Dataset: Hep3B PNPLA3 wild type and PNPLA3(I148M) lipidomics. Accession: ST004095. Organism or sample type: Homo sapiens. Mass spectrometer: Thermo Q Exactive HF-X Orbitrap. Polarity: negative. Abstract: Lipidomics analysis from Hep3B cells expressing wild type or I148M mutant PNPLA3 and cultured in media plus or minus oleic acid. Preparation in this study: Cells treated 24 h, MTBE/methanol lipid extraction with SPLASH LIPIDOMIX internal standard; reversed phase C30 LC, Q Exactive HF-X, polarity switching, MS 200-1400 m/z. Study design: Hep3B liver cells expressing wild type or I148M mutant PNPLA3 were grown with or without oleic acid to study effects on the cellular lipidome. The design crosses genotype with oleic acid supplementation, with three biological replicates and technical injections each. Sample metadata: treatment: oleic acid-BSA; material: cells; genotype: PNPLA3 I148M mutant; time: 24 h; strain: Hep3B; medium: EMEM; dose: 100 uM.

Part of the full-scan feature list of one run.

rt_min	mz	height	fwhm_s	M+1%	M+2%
22.01	358.9327	3.7e4	16	-	-
22.02	214.1346	7.9e4	54	-	-
22.02	280.8982	4.7e4	15	-	-
22.05	512.8786	3.7e4	12	-	-
22.07	229.9055	5.6e4	12	-	-
22.07	407.1686	5.0e4	14	-	-
22.07	696.6579	4.8e4	12	-	-
22.07	714.8436	3.8e4	15	-	-
22.07	621.4753	3.8e4	14	-	-
22.08	352.9879	3.7e4	16	-	-
22.08	724.6893	3.7e4	14	-	-
22.13	719.5866	1.0e5	18	43	35
22.13	723.6859	4.7e4	18	-	-
22.16	299.9797	4.6e4	14	-	-
22.16	839.6184	4.3e4	10	58	-
22.17	797.6026	3.5e5	11	61	14
22.17	762.6011	1.5e5	17	-	-
22.17	769.5703	6.6e4	8	54	-
22.19	793.6291	1.7e5	10	52	-
22.19	859.5876	1.6e5	10	69	28
22.19	715.6129	7.5e4	20	-	-
22.19	843.5926	6.9e4	10	66	-
22.19	1095.8521	6.2e4	11	-	-
22.19	777.6335	5.7e4	10	52	-
22.19	811.5819	4.3e4	8	-	-
22.19	677.5433	3.8e4	10	-	-
22.20	481.3322	9.1e4	189	-	-
22.22	582.5304	7.0e4	12	-	-
22.23	364.8792	4.1e4	20	-	-
22.23	569.4950	3.7e4	36	-	-
22.25	325.1842	1.6e5	193	-	-
22.25	593.5879	1.4e5	8	46	-
22.25	482.4658	1.3e5	15	24	-
22.25	761.7752	1.0e5	6	53	-
22.25	635.6347	9.8e4	8	55	-
22.25	498.1531	9.4e4	7	25	-
22.25	775.7911	7.1e4	8	62	-
22.25	392.9561	6.9e4	7	-	-
22.25	541.4638	5.7e4	10	-	-
22.25	376.9036	5.2e4	17	-	-
22.25	369.3373	4.8e4	20	-	-
22.25	567.5359	4.7e4	8	-	-
22.25	664.6700	4.7e4	7	-	-
22.25	831.8539	4.5e4	14	-	-
22.25	795.7813	4.0e4	11	-	-
22.25	458.8678	3.9e4	8	-	-
22.25	823.8123	3.8e4	10	-	-
22.25	324.9684	3.7e4	17	-	-
22.26	453.4313	3.6e5	19	32	8
22.26	509.4937	3.1e5	8	36	-
22.26	537.5251	2.2e5	14	40	-
22.26	484.9997	2.0e5	7	23	38
22.26	306.9190	1.9e5	9	-	-
22.26	241.9960	1.7e5	6	-	-
22.26	334.9972	1.7e5	15	-	-
22.26	374.9065	1.7e5	7	-	-
22.26	551.5408	1.7e5	11	40	-
22.26	378.9183	1.6e5	8	-	-
22.26	621.6189	1.2e5	7	-	-
22.26	649.6507	1.1e5	6	-	-
22.26	733.7445	1.1e5	5	56	-
22.26	496.4819	1.1e5	11	-	-
22.26	607.6036	1.1e5	7	46	-
22.26	332.9218	1.1e5	7	-	-
22.26	468.8964	1.0e5	8	-	-
22.26	719.7284	9.0e4	7	57	-
22.26	566.5598	8.8e4	10	-	-
22.26	747.7597	8.8e4	6	42	-
22.26	524.5127	8.4e4	14	-	-
22.26	511.4730	8.3e4	5	31	-
22.26	242.9945	6.7e4	7	-	-
22.26	383.3531	6.3e4	24	-	-
22.26	803.8221	5.4e4	8	77	-
22.26	362.9410	5.0e4	5	-	-
22.26	437.3998	4.8e4	6	-	-
22.26	265.9506	4.8e4	5	-	-
22.26	817.8384	4.7e4	5	-	-
22.26	469.9130	4.4e4	23	-	-
22.26	673.4809	4.3e4	4	-	-
22.26	818.8420	4.3e4	9	-	-
22.26	527.4502	4.3e4	9	-	-
22.26	643.5338	4.2e4	12	-	-
22.26	595.5674	4.1e4	8	-	-
22.26	493.4628	4.0e4	8	-	-
22.26	497.4579	4.0e4	16	-	-
22.26	521.4938	4.0e4	25	-	-
22.26	456.4139	3.8e4	13	-	-
22.28	1041.9075	1.2e5	4	-	-
22.28	221.8784	7.9e4	15	-	-
22.28	559.4396	7.3e4	17	-	-
22.28	398.3721	6.7e4	9	-	-
22.28	789.8064	6.3e4	6	62	-
22.28	277.1445	5.6e4	38	-	-
22.28	615.5026	4.4e4	11	-	-
22.28	845.8698	4.2e4	14	-	-
22.28	851.8428	3.8e4	6	-	-
22.29	249.0282	6.4e4	14	-	-
22.29	266.9324	3.7e4	5	-	-
22.31	248.8886	1.2e5	16	-	-
22.32	521.9130	1.9e5	18	-	-
